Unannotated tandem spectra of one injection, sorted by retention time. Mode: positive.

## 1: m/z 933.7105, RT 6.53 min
{"msms": [[635.4625, 999], [636.4653, 511], [373.2287, 374], [343.2223, 286], [355.2188, 273], [356.2245, 145], [337.2165, 122], [639.4533, 61], [641.4962, 61], [625.9114, 58], [293.3134, 54], [727.2028, 52], [401.1403, 51], [677.3456, 51], [355.1566, 49], [374.2349, 49], [375.2365, 49], [816.4230, 49], [372.6989, 46], [474.1816, 46], [660.9310, 46], [636.3522, 45], [637.4543, 45], [307.0503, 39], [356.1974, 39], [601.3037, 39], [852.4351, 39], [212.1009, 37]]}

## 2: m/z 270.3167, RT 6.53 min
{"msms": [[239.1266, 999], [151.1524, 843], [251.2099, 624], [228.1150, 562], [250.1451, 562], [217.1215, 468], [85.1020, 453], [120.9785, 453], [96.0792, 437], [156.0151, 437], [247.1571, 437], [106.0522, 421], [251.1072, 421], [109.0643, 406], [256.1776, 406], [149.0135, 375], [248.2408, 359], [95.0852, 328], [221.0110, 265]]}

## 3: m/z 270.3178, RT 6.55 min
{"msms": [[270.3186, 999], [239.1215, 198], [225.1311, 130], [220.0403, 90], [97.1035, 71], [211.2022, 71], [224.0779, 71], [163.1522, 68], [230.1460, 65], [132.9670, 59], [224.9362, 59], [200.0996, 56], [139.0577, 49]]}

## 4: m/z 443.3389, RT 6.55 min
{"msms": [[443.3352, 999], [165.0904, 166], [155.0142, 138], [159.1187, 103], [191.1115, 101], [236.8777, 98], [367.1989, 98], [95.0846, 96], [355.2188, 91], [229.0516, 88], [399.9624, 88], [417.0770, 83], [397.1966, 81], [139.1122, 73], [268.9545, 73], [363.2745, 73], [408.3818, 73], [149.0961, 70], [371.1417, 68], [425.3898, 68], [426.4084, 68], [428.3640, 68], [101.0652, 65], [179.1788, 65], [292.0822, 65], [313.2834, 65], [324.0801, 65], [348.0777, 65]]}

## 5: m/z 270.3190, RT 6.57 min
{"msms": [[270.3173, 999], [97.1028, 335], [219.0689, 88], [225.1081, 88], [246.9876, 88], [251.1705, 83], [175.1044, 80], [221.0253, 78], [248.1461, 78], [240.1261, 67], [105.0720, 65], [119.0878, 65], [207.1332, 65], [80.9500, 62], [169.1085, 62], [202.1035, 62], [213.9566, 60], [226.2512, 60], [175.1478, 57], [85.0293, 49], [111.1125, 49], [85.1033, 44], [179.0854, 44], [193.0611, 44]]}

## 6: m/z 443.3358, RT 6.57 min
{"msms": [[443.3356, 999], [165.0928, 190], [151.1194, 112], [209.1017, 100], [215.1739, 100], [441.3509, 100], [189.1533, 97], [188.9312, 91], [318.3972, 87], [403.3303, 81], [436.7820, 81], [86.0873, 78], [222.9009, 78], [412.7111, 78], [426.0173, 78], [348.1688, 75], [385.0193, 75], [268.9308, 72], [311.2357, 72], [140.0704, 69], [178.1239, 69], [203.1647, 69], [234.0875, 69], [305.7270, 69], [149.1389, 66], [216.0727, 66], [283.0882, 66], [338.0805, 66]]}

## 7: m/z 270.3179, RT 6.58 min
{"msms": [[270.3191, 999], [97.1026, 317], [83.0871, 254], [225.1363, 244], [111.1197, 171], [250.2533, 123], [96.1085, 103], [184.9991, 101], [181.1323, 98], [169.0731, 93], [212.1270, 88], [229.1189, 83], [237.1344, 75], [197.1074, 73], [204.1133, 73], [127.1429, 70], [133.0917, 70], [159.0355, 70], [178.0983, 68], [81.0716, 65], [230.1368, 65], [136.0053, 63], [253.0166, 60], [235.0847, 58], [265.9138, 58], [95.0874, 55], [158.1115, 55], [207.0540, 55]]}

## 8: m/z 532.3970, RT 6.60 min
{"msms": [[532.3917, 999], [449.2561, 259], [530.3536, 253], [529.3903, 229], [243.0498, 211], [142.0268, 199], [336.7120, 193], [467.2287, 193], [89.0583, 181], [184.0792, 175], [487.2122, 169], [491.2646, 169], [432.6885, 163], [473.2692, 163], [361.2509, 157], [465.1530, 157], [487.2572, 157], [451.2669, 150], [473.3485, 150], [530.4360, 150], [178.0571, 144], [301.2288, 144], [432.2073, 144], [433.6744, 144], [118.9575, 138], [168.0953, 138], [337.1627, 138], [357.2679, 138]]}

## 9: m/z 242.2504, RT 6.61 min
{"msms": [[242.2529, 999], [102.0936, 200], [135.1208, 194], [185.1050, 194], [133.0082, 183], [93.0694, 148], [201.1034, 143], [197.1254, 131], [238.9520, 126]]}

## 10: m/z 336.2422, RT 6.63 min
{"msms": [[112.0319, 999], [167.9817, 542], [87.0464, 514], [233.1425, 457], [336.2456, 457], [181.1599, 414], [167.0271, 400], [317.1938, 400], [123.0959, 371], [149.0163, 371], [84.9597, 342], [164.1024, 342], [189.1676, 342], [160.9206, 328], [319.2277, 328], [143.0751, 314], [201.8082, 300], [216.0943, 300], [281.2224, 300], [120.0870, 285], [131.0040, 271], [332.2212, 271], [231.9216, 257], [277.2166, 257], [293.2191, 243]]}

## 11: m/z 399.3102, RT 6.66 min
{"msms": [[399.3154, 999], [377.0034, 108], [264.2717, 93], [379.2856, 89], [204.0701, 87], [202.0389, 66], [375.2045, 64], [341.2744, 62], [248.1434, 59], [309.2884, 57], [390.8820, 57], [262.9198, 55], [302.2280, 55], [129.0625, 53], [357.2802, 53], [364.2569, 53], [378.6609, 53], [86.0632, 51], [99.1170, 51], [121.0646, 51], [181.1108, 51], [296.2953, 49], [328.8859, 49], [339.2456, 49], [237.0359, 45], [155.9769, 42], [166.0206, 42], [266.9319, 42]]}

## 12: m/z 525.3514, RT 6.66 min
{"msms": [[341.3091, 999], [525.3505, 655], [142.0272, 431], [342.3096, 227], [89.0628, 214], [354.2990, 198], [88.0408, 195], [508.3029, 188], [422.2682, 185], [343.2894, 178], [106.0501, 175], [155.0096, 169], [508.2591, 133], [184.0752, 130], [421.2806, 126], [338.0831, 123], [487.7616, 120], [154.9529, 117], [141.1602, 110], [377.2664, 110], [82.9468, 107], [523.4291, 107], [353.1089, 104], [205.0885, 97], [303.8857, 94], [347.1674, 94], [362.2385, 94], [237.2188, 91]]}

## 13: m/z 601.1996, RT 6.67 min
{"msms": [[599.2014, 999], [601.2005, 573], [571.2059, 344], [573.2012, 174], [469.1377, 172], [471.1348, 163], [470.1458, 163], [575.2031, 139], [572.2107, 125], [574.2091, 105], [485.1561, 97], [473.1385, 95], [570.1616, 90], [501.1815, 89], [486.1537, 87], [474.1357, 84], [472.1393, 82], [455.1266, 80], [572.1678, 76], [484.1642, 70], [499.1784, 67], [576.2082, 51], [498.1770, 51], [497.1649, 45], [488.1550, 44], [598.1890, 44], [500.1720, 42], [487.1579, 38]]}

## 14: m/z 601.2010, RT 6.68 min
{"msms": [[599.2023, 999], [601.2006, 521], [571.2056, 243], [469.1390, 210], [470.1444, 169], [573.2025, 166], [472.1443, 139], [471.1402, 136], [572.2081, 110], [473.1378, 102], [575.2025, 99], [499.1803, 90], [484.1610, 78], [570.1580, 77], [483.1537, 65], [497.1709, 63], [486.1609, 59], [574.2097, 53], [487.1527, 53], [485.1577, 49], [474.1370, 49], [500.1828, 49], [576.2076, 47], [488.1578, 46], [503.1850, 40], [468.1243, 34], [556.1689, 30]]}

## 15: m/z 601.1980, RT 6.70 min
{"msms": [[599.2028, 999], [601.2017, 500], [571.2044, 204], [470.1437, 188], [573.2033, 153], [469.1399, 135], [572.2062, 123], [471.1351, 114], [575.1983, 110], [484.1584, 105], [499.1833, 99], [570.1609, 93], [472.1414, 88], [473.1346, 83], [574.2048, 68], [474.1418, 52], [485.1569, 49], [501.1717, 48], [497.1669, 46], [576.2125, 46], [572.1611, 45], [486.1596, 43], [500.1788, 39], [498.1711, 35], [488.1666, 33], [574.1569, 31], [503.1869, 31]]}

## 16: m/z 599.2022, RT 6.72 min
{"msms": [[599.2021, 999], [571.2052, 480], [469.1374, 331], [471.1403, 235], [470.1418, 204], [501.1805, 156], [472.1425, 148], [572.2090, 136], [574.2020, 134], [570.1543, 125], [486.1608, 119], [498.1758, 116], [485.1635, 106], [502.1861, 89], [573.2103, 87], [484.1569, 85], [473.1471, 84], [483.1559, 84], [497.1502, 78], [572.1644, 77], [553.2050, 72], [503.1904, 64], [261.0643, 63], [483.1261, 62], [455.1139, 59], [511.3175, 57], [528.2272, 57], [557.8004, 54]]}

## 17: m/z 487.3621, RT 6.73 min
{"msms": [[487.3640, 999], [313.2745, 118], [485.3283, 29], [479.2781, 27], [159.0920, 26], [314.2779, 23], [337.2129, 21], [76.0779, 20], [140.0706, 20], [468.3585, 18], [478.2322, 15], [314.1513, 12], [364.1738, 12], [429.2103, 12], [251.1177, 11], [469.3517, 11], [485.3962, 10], [356.2281, 10], [454.1892, 10], [458.7875, 10], [132.0871, 10], [295.1812, 10], [448.1648, 10], [431.8159, 9], [458.2005, 9], [190.1028, 9], [439.3079, 9], [462.8839, 9]]}

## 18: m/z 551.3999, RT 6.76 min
{"msms": [[374.2604, 999], [374.7633, 325], [337.2067, 190], [197.1196, 105], [375.2629, 92], [338.2032, 57], [374.7270, 45], [149.0153, 38], [319.1933, 36], [131.0049, 33], [185.0341, 31]]}

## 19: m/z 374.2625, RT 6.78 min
{"msms": [[374.2616, 999], [337.2136, 328], [89.0613, 318], [371.2221, 189], [126.1011, 184], [223.0524, 174], [138.0631, 164], [263.2647, 154], [355.1360, 154], [95.0903, 129], [333.2374, 129], [245.2235, 124], [353.2632, 119], [370.7250, 119], [109.1028, 114], [240.1304, 114], [317.2181, 114], [200.0428, 109], [121.0710, 104], [149.0172, 104], [263.2382, 104], [295.0547, 104], [303.1875, 104], [102.0917, 99], [131.0015, 99], [137.0646, 99], [191.0041, 99], [193.0910, 99]]}

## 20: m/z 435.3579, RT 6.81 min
{"msms": [[435.3593, 999], [433.3417, 120], [317.1815, 60], [414.6866, 56], [280.0797, 53], [159.0949, 51], [163.0892, 50], [402.2328, 50], [433.2932, 48], [197.0119, 44], [293.1628, 44], [407.2474, 44], [163.0523, 43], [187.1233, 43], [311.1933, 43], [266.2607, 41], [374.2398, 41], [401.2026, 41], [148.0489, 39], [338.1084, 39], [349.1752, 39], [125.1033, 38], [322.1613, 38], [358.2895, 38], [167.0316, 36], [228.1154, 36], [231.9310, 36], [327.1992, 36]]}

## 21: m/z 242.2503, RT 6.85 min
{"msms": [[242.2495, 999], [145.0901, 187], [80.9467, 175], [111.1187, 175], [197.1377, 169], [111.0835, 162], [138.0966, 156], [217.0048, 156], [97.1040, 125]]}

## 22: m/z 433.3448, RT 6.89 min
{"msms": [[433.3437, 999], [165.0946, 145], [301.1929, 135], [413.3064, 118], [421.2080, 111], [235.0835, 108], [194.0532, 101], [402.2827, 91], [404.8228, 87], [424.7339, 87], [120.0563, 84], [238.1534, 84], [255.0146, 84], [430.4012, 84], [268.0966, 81], [381.7816, 81], [431.2131, 81], [167.0506, 77], [317.2143, 77], [337.2037, 77], [427.6895, 77], [145.1000, 74], [223.1051, 74], [411.2206, 74], [411.8504, 74], [160.1156, 71], [249.1909, 67], [311.2953, 67]]}

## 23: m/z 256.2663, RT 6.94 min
{"msms": [[256.2654, 999], [88.0767, 118], [80.9481, 40], [89.9586, 40], [196.0979, 30], [144.1415, 25], [149.0589, 25], [229.0404, 21], [186.9008, 19]]}

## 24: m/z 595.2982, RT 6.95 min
{"msms": [[595.2908, 999], [470.2612, 226], [535.2785, 201], [580.2740, 155], [448.2343, 150], [463.2412, 144], [592.4852, 120], [471.2736, 114], [253.0041, 106], [254.1419, 103], [553.0069, 98], [201.0120, 93], [475.3067, 93], [536.2856, 93], [435.2597, 87], [479.2418, 84], [529.2686, 84], [407.4779, 82], [472.1993, 76], [479.3150, 76], [434.2303, 73], [82.0657, 71], [214.1510, 71], [282.9760, 71], [447.2113, 71], [593.2009, 71], [339.1456, 68], [388.2463, 68]]}

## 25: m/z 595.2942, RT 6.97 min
{"msms": [[595.2977, 999], [592.4691, 197], [535.2673, 145], [470.2587, 135], [337.1174, 129], [504.2807, 123], [448.2250, 120], [85.0300, 101], [338.2976, 92], [507.3376, 92], [180.1029, 89], [179.0452, 86], [184.0703, 86], [482.4390, 86], [323.1351, 83], [178.0888, 80], [407.2401, 80], [506.2926, 80], [154.0850, 77], [512.9200, 77], [578.5106, 77], [593.3399, 77], [387.1871, 74], [387.9444, 74], [416.2613, 74], [433.3497, 74], [215.1779, 71], [496.3205, 71]]}

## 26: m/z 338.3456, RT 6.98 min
{"msms": [[338.3461, 999], [287.0393, 518], [212.2030, 481], [81.0702, 444], [227.0866, 407], [283.1727, 395], [280.7695, 357], [122.1047, 345], [254.2574, 345], [322.3298, 321], [217.0847, 308], [238.9938, 308], [304.6689, 284], [336.2974, 284], [336.2240, 271], [156.1435, 259], [264.0801, 259], [144.0969, 247], [164.0460, 247], [304.8152, 247], [321.3367, 234], [336.3683, 234], [83.0870, 222], [336.2636, 222], [324.1176, 210], [126.1333, 197], [278.2432, 197]]}

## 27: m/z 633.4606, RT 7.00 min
{"msms": [[633.4580, 999], [631.2856, 101], [631.2510, 89], [337.1046, 87], [590.3713, 59], [631.4409, 59], [379.2619, 55], [434.2363, 53], [515.2869, 51], [164.0138, 49], [322.2324, 49], [353.0377, 49], [540.2681, 49], [246.1663, 46], [597.3538, 46], [404.2759, 44], [198.0771, 42], [214.0683, 42], [271.2355, 42], [497.1373, 42], [533.3718, 42], [569.3913, 42], [197.0538, 40], [222.0499, 38], [357.2736, 38], [522.1740, 38], [558.1809, 38], [615.4862, 38]]}

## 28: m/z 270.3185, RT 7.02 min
{"msms": [[270.3172, 999], [201.1723, 107], [95.0875, 91], [97.1049, 91], [85.0991, 88], [111.1202, 88], [116.8707, 80], [240.1253, 77], [254.0930, 77], [113.1335, 72], [248.1351, 72], [248.8930, 63], [226.1735, 55], [152.1129, 50], [215.0740, 50]]}

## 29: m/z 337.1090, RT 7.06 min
{"msms": [[337.1082, 999], [335.2520, 108], [121.0336, 70], [275.0142, 68], [76.0773, 54], [299.2017, 54], [194.0085, 50], [273.8216, 50], [125.1350, 48], [317.1927, 48], [315.1204, 46], [271.0869, 44], [273.0865, 41], [335.2211, 39], [281.1820, 35], [135.1197, 33], [193.0603, 33], [177.1260, 31]]}

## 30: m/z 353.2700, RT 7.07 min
{"msms": [[353.2688, 999], [184.0734, 136], [313.3030, 126], [131.0904, 90], [310.3120, 75], [335.2788, 73], [282.1286, 63], [86.0974, 57], [137.0080, 57], [109.1006, 55], [85.1037, 51], [264.2777, 51], [314.2947, 51], [99.0668, 49], [331.3118, 49], [351.3040, 43], [151.0695, 41], [193.2023, 39], [349.3252, 37], [178.1000, 35], [268.3080, 35], [351.1243, 35], [123.0435, 33], [162.1391, 33], [310.2727, 33], [337.2141, 33]]}

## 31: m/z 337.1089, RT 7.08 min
{"msms": [[337.1087, 999], [182.1877, 152], [335.2586, 93], [111.1205, 75], [292.0753, 70], [296.2043, 68], [85.1019, 65], [184.0762, 63], [308.9048, 61], [109.0664, 58], [270.9995, 56], [335.1468, 54], [277.1841, 51], [243.1012, 47], [229.0186, 40], [133.1030, 37]]}

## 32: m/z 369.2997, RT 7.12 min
{"msms": [[369.2986, 999], [100.0778, 78], [119.0901, 66], [203.1710, 66], [269.1600, 64], [172.9796, 56], [357.2317, 56], [123.0396, 54], [212.1025, 54], [91.9757, 52], [107.0864, 52], [149.1363, 52], [184.0766, 52], [206.9229, 52], [233.2269, 52], [149.0104, 50], [306.1714, 46], [190.9615, 44], [177.1714, 42], [339.2037, 42], [121.1017, 40], [189.1677, 40]]}

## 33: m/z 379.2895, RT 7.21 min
{"msms": [[379.2841, 999], [118.1220, 150], [370.7558, 81], [184.0750, 76], [228.0722, 76], [277.0939, 76], [281.2458, 71], [363.2979, 69], [191.0281, 64], [98.9769, 61], [203.0172, 61], [374.8240, 61], [193.0408, 56], [215.9118, 56], [263.2458, 56], [377.2226, 53], [335.1814, 51], [377.1479, 51], [375.8854, 48], [133.0842, 43], [298.0825, 41]]}

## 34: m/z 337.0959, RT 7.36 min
{"msms": [[306.2915, 999], [174.9917, 951], [335.2134, 877], [136.0733, 707], [290.1604, 707], [289.1461, 682], [197.9899, 658], [205.1589, 658], [188.9209, 633], [281.1024, 561], [321.0978, 536], [201.8493, 512], [268.8567, 463], [276.1221, 463], [219.0982, 439], [246.0572, 414], [265.2700, 414]]}

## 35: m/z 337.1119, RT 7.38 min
{"msms": [[337.1104, 999], [322.1264, 107], [83.0801, 85], [331.2188, 76], [283.1220, 73], [138.9070, 68], [168.8740, 65], [184.0760, 62], [250.1525, 59], [210.0190, 56], [163.1098, 54], [296.2480, 54]]}

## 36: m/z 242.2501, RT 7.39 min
{"msms": [[242.2527, 999], [127.0803, 117], [160.0987, 95], [97.1040, 84], [203.8957, 80], [226.2415, 80], [180.0554, 77]]}

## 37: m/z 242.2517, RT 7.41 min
{"msms": [[242.2511, 999], [195.1264, 115], [149.0968, 87], [198.9557, 59]]}

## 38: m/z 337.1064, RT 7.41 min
{"msms": [[337.1083, 999], [83.0843, 77], [99.9008, 62], [113.1312, 47], [301.9786, 43], [215.9981, 40], [109.1049, 37], [321.3087, 37], [335.1837, 37], [221.2285, 33], [332.2339, 32], [125.0988, 30], [265.7847, 30], [335.1060, 30], [308.9043, 28], [331.2233, 28]]}

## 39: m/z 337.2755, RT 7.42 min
{"msms": [[337.2746, 999], [293.2998, 445], [335.1996, 336], [184.0778, 326], [86.0981, 317], [151.9286, 257], [205.1945, 237], [209.0835, 228], [191.1810, 218], [180.0098, 208], [214.1258, 168], [331.2188, 158]]}

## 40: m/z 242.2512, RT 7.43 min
{"msms": [[242.2517, 999], [83.0875, 124], [85.0989, 82], [97.0987, 58], [174.9531, 55]]}

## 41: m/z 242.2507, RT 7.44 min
{"msms": [[242.2511, 999], [175.0775, 303], [219.2030, 287], [83.0860, 197], [84.0850, 180], [115.9613, 156]]}

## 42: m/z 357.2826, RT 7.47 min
{"msms": [[357.2842, 999], [161.1243, 128], [225.1640, 128], [201.1551, 108], [236.1781, 105], [175.1754, 99], [247.1792, 91], [144.0960, 88], [216.1856, 88], [175.1122, 85], [333.9291, 85], [149.1010, 79], [285.0086, 77], [332.6786, 77], [355.3144, 77], [90.0562, 74], [102.0749, 71], [107.0847, 68], [171.1143, 68], [181.1275, 68], [339.2708, 68], [145.1020, 65], [276.2012, 65], [109.1043, 62], [193.1221, 62], [209.1557, 62], [339.1632, 62], [101.0592, 60]]}

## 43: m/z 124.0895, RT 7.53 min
{"msms": [[124.0891, 999], [84.0435, 65]]}

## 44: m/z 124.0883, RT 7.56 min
{"msms": [[124.0882, 999], [121.0286, 77], [83.0609, 40], [115.9638, 40]]}

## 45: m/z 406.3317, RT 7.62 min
{"msms": [[406.3321, 999], [360.3376, 273], [184.0745, 166], [264.2742, 116], [125.0018, 107], [320.8176, 107], [334.2363, 94], [176.0206, 91], [349.2515, 91], [399.3512, 91], [166.0947, 88], [339.2246, 85], [361.3474, 82], [155.0117, 79], [157.9058, 79], [211.1519, 75], [224.8883, 75], [335.2612, 75], [343.1651, 75], [337.2165, 69], [214.1714, 66], [360.2787, 66], [109.1015, 60], [215.1880, 57], [378.3330, 57], [175.1505, 53]]}

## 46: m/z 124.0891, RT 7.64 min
{"msms": [[124.0899, 999], [107.0684, 73]]}

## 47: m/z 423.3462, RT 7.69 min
{"msms": [[423.3447, 999], [421.2391, 165], [321.1370, 128], [90.9765, 101], [391.1828, 101], [216.9253, 98], [421.1107, 92], [184.0740, 89], [95.0578, 79], [207.1006, 76], [210.1544, 73], [84.0847, 70], [146.9841, 70], [236.1239, 67], [268.2061, 67], [324.2065, 67], [357.2250, 64], [326.2588, 58], [180.9780, 55], [321.0469, 55], [385.2442, 55], [421.1961, 55], [277.1323, 49], [413.1134, 49]]}

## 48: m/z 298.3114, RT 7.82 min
{"msms": [[298.3136, 999], [257.2755, 124], [256.2621, 113], [97.0911, 59], [266.2620, 59], [88.0438, 57], [277.8815, 57], [85.0304, 52], [111.0862, 52], [275.2593, 52], [211.1299, 46], [212.2359, 42], [115.9587, 40], [261.2401, 38], [182.8926, 36], [237.1429, 34]]}

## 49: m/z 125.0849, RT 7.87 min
{"msms": [[125.0878, 999], [83.0632, 346], [107.0581, 160], [102.9577, 115]]}

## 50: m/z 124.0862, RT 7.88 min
{"msms": [[124.0889, 999], [83.0572, 26], [96.0557, 24], [84.0557, 19]]}

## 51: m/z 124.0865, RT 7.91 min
{"msms": [[124.0889, 999], [116.9704, 56], [83.0608, 44], [80.0518, 33], [109.9467, 32], [114.9644, 28]]}

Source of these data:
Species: Homo sapiens
Acquired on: impact
Clinical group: healthy
Extract: ethanol-water (9:1)
Time: day 24
Material: feces
Method: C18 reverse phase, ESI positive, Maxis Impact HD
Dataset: Malawi Legume Study
Tags: Stool, metabolomics
MassIVE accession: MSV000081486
